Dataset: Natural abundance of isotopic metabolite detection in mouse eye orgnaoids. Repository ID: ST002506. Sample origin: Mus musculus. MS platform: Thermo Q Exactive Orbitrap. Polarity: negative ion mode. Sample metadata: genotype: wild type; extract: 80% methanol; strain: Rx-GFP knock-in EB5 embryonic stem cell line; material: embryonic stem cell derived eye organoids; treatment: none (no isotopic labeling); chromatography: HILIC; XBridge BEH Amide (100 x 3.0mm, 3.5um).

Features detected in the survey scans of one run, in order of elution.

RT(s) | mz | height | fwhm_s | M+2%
760 | 140.8395 | 6.3e5 | 6 | -
760 | 140.9964 | 2.8e5 | 8 | -
760 | 732.0195 | 2.6e5 | 161 | -
760 | 88.9360 | 1.6e5 | 31 | -
760 | 252.0466 | 1.1e5 | 19 | -
760 | 735.5120 | 9.4e4 | 24 | -
760 | 221.0602 | 9.1e4 | 16 | -
760 | 115.0495 | 8.9e4 | 45 | -
760 | 635.0175 | 8.7e4 | 19 | -
760 | 281.1635 | 8.7e4 | 60 | -
760 | 228.1181 | 8.2e4 | 13 | -
760 | 400.0714 | 8.2e4 | 15 | -
760 | 387.8288 | 7.4e4 | 13 | -
760 | 141.3694 | 7.2e4 | 31 | -
760 | 658.9774 | 6.6e4 | 15 | -
760 | 891.5350 | 6.6e4 | 8 | -
762 | 130.0507 | 1.5e5 | 13 | -
762 | 148.0798 | 9.9e4 | 18 | -
762 | 756.5476 | 7.6e4 | 15 | -
762 | 101.0614 | 7.4e4 | 23 | -
764 | 116.0627 | 1.4e5 | 50 | -
764 | 243.0420 | 6.3e4 | 11 | -
765 | 141.0628 | 9.6e5 | 6 | -
765 | 140.9977 | 4.6e5 | 32 | -
765 | 810.0314 | 1.5e5 | 24 | -
765 | 148.0712 | 1.2e5 | 160 | -
765 | 143.0346 | 9.6e4 | 13 | -
767 | 645.5227 | 1.0e5 | 26 | -
767 | 123.0484 | 8.1e4 | 24 | -
769 | 447.0624 | 8.1e5 | 18 | 8
769 | 74.0248 | 6.3e5 | 26 | -
769 | 694.0100 | 1.6e5 | 26 | -
769 | 144.0667 | 1.1e5 | 34 | -
769 | 114.0655 | 1.0e5 | 395 | -
769 | 141.0458 | 1.0e5 | 15 | -
769 | 116.1053 | 7.8e4 | 118 | -
769 | 141.0506 | 6.7e4 | 10 | -
770 | 650.0150 | 4.0e5 | 126 | -
770 | 141.0350 | 3.7e5 | 19 | -
770 | 223.0313 | 3.4e5 | 229 | -
770 | 387.0527 | 2.8e5 | 66 | -
770 | 113.0549 | 2.7e5 | 504 | -
770 | 82.0033 | 2.6e5 | 32 | -
770 | 553.9893 | 2.0e5 | 31 | -
770 | 140.9857 | 1.6e5 | 18 | -
770 | 135.0677 | 1.3e5 | 155 | -
770 | 305.1673 | 1.2e5 | 60 | -
770 | 387.2303 | 1.1e5 | 87 | -
770 | 223.3706 | 1.0e5 | 32 | -
770 | 766.9590 | 1.0e5 | 21 | -
770 | 117.0687 | 1.0e5 | 58 | -
770 | 96.7594 | 1.0e5 | 218 | -
770 | 879.5531 | 9.0e4 | 23 | -
770 | 612.0099 | 7.4e4 | 15 | -
770 | 870.5002 | 7.1e4 | 11 | -
770 | 97.0274 | 6.9e4 | 19 | -
770 | 710.9858 | 6.7e4 | 11 | -
770 | 153.0172 | 6.4e4 | 11 | -
772 | 705.9896 | 3.7e5 | 52 | -
772 | 305.0411 | 3.5e5 | 110 | -
772 | 404.9981 | 2.0e5 | 124 | -
772 | 487.0021 | 2.0e5 | 92 | -
772 | 534.4928 | 1.1e5 | 40 | -
772 | 221.1044 | 9.5e4 | 89 | -
772 | 132.0941 | 7.1e4 | 21 | -
772 | 200.9728 | 6.8e4 | 19 | -
772 | 583.4835 | 6.4e4 | 21 | -
773 | 817.5155 | 1.0e5 | 48 | -
775 | 130.0923 | 2.2e5 | 14 | -
775 | 89.0030 | 1.7e5 | 13 | -
775 | 256.0406 | 1.6e5 | 18 | -
775 | 130.0828 | 1.5e5 | 10 | -
775 | 458.0995 | 1.4e5 | 52 | -
775 | 769.0289 | 1.4e5 | 10 | -
775 | 745.0517 | 1.3e5 | 58 | -
775 | 130.1279 | 1.0e5 | 15 | -
775 | 184.1344 | 9.9e4 | 32 | -
775 | 275.0123 | 8.6e4 | 19 | -
775 | 770.9530 | 8.2e4 | 42 | -
775 | 172.0979 | 6.7e4 | 8 | -
775 | 136.0404 | 6.3e4 | 15 | -
775 | 595.4911 | 5.7e4 | 16 | -
777 | 89.0474 | 2.5e5 | 55 | -
777 | 151.0613 | 1.6e5 | 61 | -
777 | 223.1093 | 1.4e5 | 95 | -
777 | 797.5489 | 1.2e5 | 14 | -
777 | 92.9287 | 1.1e5 | 16 | -
777 | 196.0727 | 1.0e5 | 131 | -
777 | 94.9258 | 8.3e4 | 19 | -
777 | 688.9483 | 7.8e4 | 27 | -
777 | 677.4712 | 6.8e4 | 18 | -
777 | 149.0650 | 6.3e4 | 16 | -
777 | 591.9696 | 6.2e4 | 11 | -
777 | 61.3394 | 5.3e4 | 13 | -
778 | 746.9899 | 4.0e5 | 161 | -
778 | 524.9950 | 2.3e5 | 123 | -
778 | 144.0667 | 1.2e5 | 11 | -
778 | 805.0344 | 7.5e4 | 16 | -
778 | 608.0897 | 5.9e4 | 11 | -
780 | 823.0136 | 1.1e5 | 31 | -
780 | 140.9271 | 9.7e4 | 29 | -
780 | 292.0022 | 8.5e4 | 19 | -
780 | 95.0258 | 7.8e4 | 24 | -
780 | 120.0167 | 6.5e4 | 29 | -
781 | 665.4874 | 2.2e5 | 18 | -
781 | 322.9950 | 1.6e5 | 129 | -
781 | 130.0508 | 1.4e5 | 26 | -
781 | 469.0018 | 1.3e5 | 29 | -
781 | 223.0344 | 1.2e5 | 64 | -
781 | 76.0316 | 8.4e4 | 32 | -
781 | 433.0113 | 7.1e4 | 16 | -
781 | 636.4670 | 6.2e4 | 21 | -
783 | 718.4721 | 1.1e5 | 13 | -
785 | 676.9972 | 8.6e4 | 18 | -
786 | 568.0105 | 4.2e5 | 152 | -
786 | 89.0480 | 1.9e5 | 16 | -
786 | 223.1109 | 1.2e5 | 13 | -
786 | 851.0344 | 1.0e5 | 42 | -
786 | 673.0294 | 1.0e5 | 74 | -
786 | 788.9948 | 8.2e4 | 15 | -
788 | 238.9937 | 5.2e5 | 166 | -
788 | 664.9855 | 4.9e5 | 123 | -
788 | 817.0139 | 2.1e5 | 106 | -
788 | 308.0309 | 1.2e5 | 85 | -
788 | 718.0509 | 1.0e5 | 10 | -
788 | 83.0253 | 1.0e5 | 18 | -
788 | 647.9746 | 9.3e4 | 24 | -
788 | 602.9767 | 8.8e4 | 8 | -
788 | 150.0560 | 7.4e4 | 15 | -
788 | 729.9485 | 6.5e4 | 13 | -
788 | 129.9314 | 6.2e4 | 15 | -
789 | 672.9723 | 5.4e5 | 169 | -
789 | 582.9817 | 3.5e5 | 111 | -
789 | 165.0781 | 3.5e5 | 158 | -
789 | 130.0923 | 2.2e5 | 40 | -
789 | 758.9734 | 2.2e5 | 15 | -
789 | 357.0153 | 1.0e5 | 11 | -
789 | 658.9779 | 8.7e4 | 24 | -
789 | 386.8221 | 8.0e4 | 26 | -
789 | 131.0350 | 7.2e4 | 31 | -
791 | 141.1931 | 9.4e5 | 23 | -
791 | 442.9924 | 3.4e5 | 145 | -
791 | 327.0505 | 2.7e5 | 18 | -
791 | 821.5092 | 2.5e5 | 8 | -
791 | 130.0818 | 1.8e5 | 13 | -
791 | 747.9916 | 1.5e5 | 21 | -
791 | 185.0763 | 1.3e5 | 34 | -
791 | 157.9944 | 1.3e5 | 119 | -
791 | 304.8783 | 1.2e5 | 37 | -
791 | 858.5199 | 1.2e5 | 35 | -
791 | 633.1282 | 1.2e5 | 10 | -
791 | 334.0495 | 1.1e5 | 15 | -
791 | 294.1757 | 1.0e5 | 121 | -
791 | 713.9762 | 9.5e4 | 81 | -
791 | 140.9768 | 9.4e4 | 24 | -
791 | 130.2435 | 9.1e4 | 26 | -
791 | 897.5037 | 8.4e4 | 29 | -
791 | 336.2233 | 6.8e4 | 10 | -
791 | 113.0243 | 5.8e4 | 18 | -
791 | 73.0026 | 5.6e4 | 13 | -
793 | 140.8397 | 5.5e5 | 8 | -
793 | 68.0141 | 1.0e5 | 85 | -
793 | 708.0494 | 9.1e4 | 8 | -
793 | 200.9726 | 8.2e4 | 18 | -
793 | 180.0876 | 8.1e4 | 31 | -
793 | 123.0484 | 7.7e4 | 26 | -
793 | 165.0747 | 6.0e4 | 15 | -
793 | 639.9586 | 5.6e4 | 16 | -
794 | 74.0248 | 5.1e5 | 6 | -
794 | 89.0284 | 3.0e5 | 6 | -
794 | 677.0954 | 1.2e5 | 16 | -
794 | 655.1107 | 1.2e5 | 11 | -
794 | 368.0524 | 1.1e5 | 13 | -
794 | 585.0428 | 1.0e5 | 8 | -
796 | 305.0679 | 5.4e5 | 16 | -
796 | 759.0992 | 1.2e5 | 13 | -
798 | 316.0597 | 1.8e5 | 13 | -
798 | 85.0298 | 5.0e4 | 19 | -
799 | 510.0711 | 2.2e5 | 37 | -
799 | 121.0408 | 1.1e5 | 58 | -
799 | 852.9583 | 9.5e4 | 27 | -
799 | 95.0259 | 8.5e4 | 26 | -
799 | 598.9544 | 5.4e4 | 13 | -
801 | 74.0248 | 5.5e5 | 8 | -
801 | 168.0432 | 4.1e5 | 37 | -
801 | 142.0224 | 3.4e5 | 26 | -
801 | 404.0038 | 3.3e5 | 163 | -
801 | 144.0667 | 9.3e4 | 18 | -
801 | 173.0319 | 8.9e4 | 34 | -
801 | 655.9611 | 7.3e4 | 13 | -
801 | 677.4695 | 6.3e4 | 11 | -
802 | 242.0798 | 7.0e5 | 31 | -
802 | 428.0680 | 3.7e5 | 40 | -
802 | 82.0033 | 2.4e5 | 6 | -
802 | 850.5333 | 2.2e5 | 13 | -
802 | 569.0075 | 2.1e5 | 92 | -
802 | 769.0287 | 1.1e5 | 98 | -
802 | 347.0204 | 9.4e4 | 58 | -
804 | 406.0865 | 1.6e5 | 48 | -
804 | 346.0648 | 1.5e5 | 27 | -
804 | 788.4952 | 1.5e5 | 19 | -
804 | 140.9909 | 1.5e5 | 63 | -
804 | 76.2576 | 1.3e5 | 227 | -
804 | 136.0515 | 1.3e5 | 11 | -
804 | 305.5843 | 1.1e5 | 73 | -
804 | 645.5203 | 1.0e5 | 29 | -
804 | 673.9778 | 1.0e5 | 53 | -
804 | 184.1343 | 8.6e4 | 35 | -
804 | 561.4797 | 8.3e4 | 15 | -
804 | 77.0156 | 7.8e4 | 19 | -
804 | 620.0256 | 7.2e4 | 16 | -
804 | 541.9778 | 6.6e4 | 10 | -
804 | 78.9592 | 6.6e4 | 21 | -
806 | 553.0363 | 7.8e5 | 218 | -
806 | 140.9982 | 4.2e5 | 27 | -
806 | 141.0345 | 3.3e5 | 13 | -
806 | 305.0087 | 2.3e5 | 37 | -
806 | 293.4855 | 1.4e5 | 18 | -
806 | 576.9995 | 1.3e5 | 23 | -
806 | 643.9811 | 1.2e5 | 39 | -
806 | 175.1183 | 1.2e5 | 179 | -
806 | 756.0851 | 1.1e5 | 40 | -
806 | 511.0262 | 8.8e4 | 32 | -
806 | 365.0325 | 8.5e4 | 40 | -
806 | 538.0186 | 7.5e4 | 10 | -
806 | 157.0799 | 7.4e4 | 15 | -
806 | 718.0513 | 7.2e4 | 15 | -
806 | 479.4748 | 6.6e4 | 11 | -
806 | 97.0275 | 6.6e4 | 64 | -
807 | 140.9711 | 9.7e5 | 6 | -
807 | 263.4752 | 3.3e5 | 21 | -
807 | 592.0746 | 2.4e5 | 23 | -
807 | 676.9683 | 2.1e5 | 47 | -
807 | 747.4919 | 1.5e5 | 60 | -
807 | 770.9521 | 1.3e5 | 23 | -
807 | 792.9905 | 1.1e5 | 44 | -
807 | 718.4707 | 8.3e4 | 18 | -
809 | 74.0248 | 5.7e5 | 10 | -
809 | 787.9940 | 2.9e5 | 85 | -
809 | 324.0834 | 1.7e5 | 31 | -
809 | 609.9636 | 1.5e5 | 18 | -
809 | 141.0466 | 8.9e4 | 40 | -
809 | 142.0652 | 6.6e4 | 15 | -
809 | 643.4850 | 6.6e4 | 8 | -
809 | 429.0721 | 6.2e4 | 13 | -
810 | 665.9874 | 1.1e5 | 84 | -
812 | 817.5155 | 1.2e5 | 52 | -
812 | 805.0330 | 8.3e4 | 45 | -
814 | 130.0507 | 2.0e5 | 19 | -
814 | 304.9994 | 1.3e5 | 21 | -
814 | 690.9967 | 1.2e5 | 74 | -
814 | 561.9767 | 7.9e4 | 29 | -
814 | 841.4815 | 7.7e4 | 13 | -
814 | 788.9970 | 7.3e4 | 15 | -
814 | 838.0910 | 6.0e4 | 21 | -
815 | 141.0630 | 9.4e5 | 16 | -
815 | 148.0614 | 6.0e5 | 664 | -
815 | 776.0134 | 2.7e5 | 13 | -
815 | 144.0455 | 1.3e5 | 32 | -
815 | 140.6665 | 1.3e5 | 37 | -
815 | 305.1680 | 1.1e5 | 11 | -
815 | 243.0830 | 7.1e4 | 23 | -
817 | 127.9965 | 6.8e5 | 66 | -
817 | 623.9848 | 2.8e5 | 111 | -
817 | 869.9986 | 1.7e5 | 21 | -
817 | 756.5500 | 7.8e4 | 11 | -
817 | 228.1182 | 5.9e4 | 24 | -
818 | 140.9706 | 7.7e5 | 5 | -
818 | 799.9741 | 1.9e5 | 97 | -
818 | 674.0819 | 1.8e5 | 35 | -
818 | 677.4704 | 1.1e5 | 14 | -
818 | 265.1408 | 1.0e5 | 73 | -
818 | 198.1500 | 6.4e4 | 19 | -
820 | 141.1932 | 8.8e5 | 11 | -
820 | 140.8422 | 5.0e5 | 18 | -
820 | 89.0027 | 2.1e5 | 13 | -
820 | 82.0032 | 2.1e5 | 6 | -
820 | 88.9371 | 9.0e4 | 11 | -
820 | 122.0246 | 8.8e4 | 21 | -
820 | 446.9814 | 8.3e4 | 56 | -
820 | 656.9589 | 5.3e4 | 11 | -
822 | 182.0128 | 1.3e5 | 56 | -
822 | 223.3707 | 9.1e4 | 14 | -
822 | 123.0562 | 6.9e4 | 45 | -
823 | 754.9800 | 4.2e5 | 176 | -
823 | 141.0389 | 1.5e5 | 14 | -
823 | 181.0719 | 9.5e4 | 63 | -
823 | 897.5034 | 6.7e4 | 29 | -
825 | 836.9849 | 3.7e5 | 134 | -
825 | 586.9747 | 2.8e5 | 50 | -
825 | 223.1091 | 1.3e5 | 37 | -
825 | 881.9781 | 1.1e5 | 34 | -
825 | 592.0291 | 1.1e5 | 111 | -
825 | 140.9876 | 1.0e5 | 34 | -
825 | 885.9722 | 1.0e5 | 11 | -
825 | 712.9672 | 9.7e4 | 68 | -
825 | 141.0490 | 9.0e4 | 27 | -
825 | 456.0171 | 7.7e4 | 11 | -
825 | 815.0202 | 7.6e4 | 18 | -
825 | 336.2231 | 7.0e4 | 16 | -
825 | 73.0022 | 5.3e4 | 23 | -
827 | 305.0376 | 2.3e5 | 44 | -
827 | 659.0039 | 1.7e5 | 53 | -
827 | 706.4912 | 1.7e5 | 111 | -
827 | 594.9635 | 9.5e4 | 85 | -
828 | 74.0248 | 4.2e5 | 13 | -
828 | 116.0627 | 1.6e5 | 13 | -
828 | 602.9772 | 1.2e5 | 64 | -
828 | 829.4965 | 1.1e5 | 129 | -
828 | 138.0564 | 1.0e5 | 60 | -
828 | 688.9489 | 6.1e4 | 6 | -
828 | 121.0506 | 5.1e4 | 16 | -
830 | 141.0441 | 1.0e5 | 16 | -
831 | 140.9737 | 6.9e5 | 16 | -
831 | 141.0361 | 3.7e5 | 29 | -
831 | 142.0223 | 3.1e5 | 18 | -
831 | 89.0278 | 2.9e5 | 10 | -
831 | 264.0158 | 2.1e5 | 103 | -
831 | 305.1640 | 1.3e5 | 53 | -
831 | 308.0309 | 1.2e5 | 26 | -
831 | 131.0448 | 1.1e5 | 68 | -
831 | 706.9917 | 1.0e5 | 58 | -
831 | 788.9955 | 9.9e4 | 18 | -
831 | 109.0406 | 8.6e4 | 58 | -
831 | 591.9711 | 8.5e4 | 24 | -
831 | 244.1132 | 5.9e4 | 18 | -
831 | 97.0416 | 5.1e4 | 11 | -
833 | 416.0529 | 6.2e4 | 21 | -
833 | 120.0568 | 6.2e4 | 13 | -
835 | 89.0223 | 3.5e5 | 55 | -
835 | 587.4771 | 1.4e5 | 35 | -
835 | 185.0762 | 1.2e5 | 55 | -
835 | 106.0414 | 1.1e5 | 11 | -
835 | 418.9740 | 1.0e5 | 24 | -
836 | 862.0118 | 4.5e5 | 89 | -
836 | 828.9945 | 2.9e5 | 93 | -
836 | 468.9944 | 2.2e5 | 219 | -
836 | 512.9862 | 1.4e5 | 47 | -
836 | 636.4960 | 8.9e4 | 6 | -
836 | 710.9859 | 8.0e4 | 13 | -
836 | 89.0156 | 7.6e4 | 18 | -
836 | 77.0156 | 6.7e4 | 24 | -
838 | 140.8423 | 4.5e5 | 19 | -
838 | 590.9685 | 4.3e5 | 143 | -
838 | 718.4717 | 1.1e5 | 19 | -
838 | 800.4748 | 1.0e5 | 18 | -
838 | 83.0254 | 8.6e4 | 16 | -
838 | 180.0876 | 8.4e4 | 39 | -
838 | 123.0484 | 6.9e4 | 18 | -
838 | 61.3394 | 5.2e4 | 11 | -
839 | 676.9976 | 1.4e5 | 95 | -
839 | 304.8785 | 1.2e5 | 18 | -
839 | 305.5844 | 1.2e5 | 10 | -
839 | 223.3707 | 1.2e5 | 10 | -
839 | 756.5481 | 1.1e5 | 14 | -
839 | 386.8219 | 9.2e4 | 35 | -
839 | 184.1343 | 7.0e4 | 18 | -
839 | 304.4671 | 6.4e4 | 10 | -
839 | 63.8905 | 5.7e4 | 10 | -
839 | 116.0383 | 5.0e4 | 18 | -
841 | 750.9866 | 5.1e5 | 77 | -
841 | 141.0369 | 4.4e5 | 6 | -
841 | 735.0096 | 2.3e5 | 10 | -
841 | 858.0183 | 1.7e5 | 44 | -
841 | 540.1023 | 8.0e4 | 27 | -
841 | 73.0021 | 7.5e4 | 34 | -
841 | 713.9746 | 7.3e4 | 18 | -
841 | 75.0089 | 5.3e4 | 23 | -
843 | 627.9785 | 4.5e5 | 61 | -
843 | 575.4962 | 3.1e5 | 16 | -
843 | 614.9892 | 2.2e5 | 71 | -
843 | 131.0845 | 2.1e5 | 8 | -
843 | 545.9717 | 1.9e5 | 13 | -
843 | 130.0822 | 1.9e5 | 47 | -
843 | 374.0144 | 1.4e5 | 26 | -
843 | 142.0503 | 1.2e5 | 10 | -
843 | 635.0174 | 1.2e5 | 118 | -
843 | 88.9372 | 1.0e5 | 8 | -
843 | 500.0428 | 1.0e5 | 21 | -
843 | 140.9855 | 9.9e4 | 27 | -
843 | 895.0247 | 9.3e4 | 26 | -
843 | 130.2436 | 8.8e4 | 8 | -
843 | 198.1501 | 8.6e4 | 10 | -
843 | 115.0495 | 6.4e4 | 37 | -
844 | 739.5047 | 3.9e5 | 74 | -
844 | 89.0275 | 2.6e5 | 29 | -
844 | 144.0244 | 1.5e5 | 223 | -
844 | 797.5491 | 1.1e5 | 37 | -
844 | 140.2391 | 9.7e4 | 26 | -
844 | 122.0246 | 9.5e4 | 21 | -
844 | 858.5190 | 8.7e4 | 34 | -
846 | 142.0224 | 3.2e5 | 8 | -
846 | 251.9616 | 1.6e5 | 18 | -
846 | 305.1670 | 1.2e5 | 29 | -
846 | 140.6665 | 1.1e5 | 16 | -
846 | 347.0202 | 1.1e5 | 55 | -
846 | 387.2316 | 9.5e4 | 39 | -
846 | 136.0516 | 8.6e4 | 50 | -
846 | 120.0168 | 4.9e4 | 10 | -
847 | 94.9258 | 9.4e4 | 39 | -
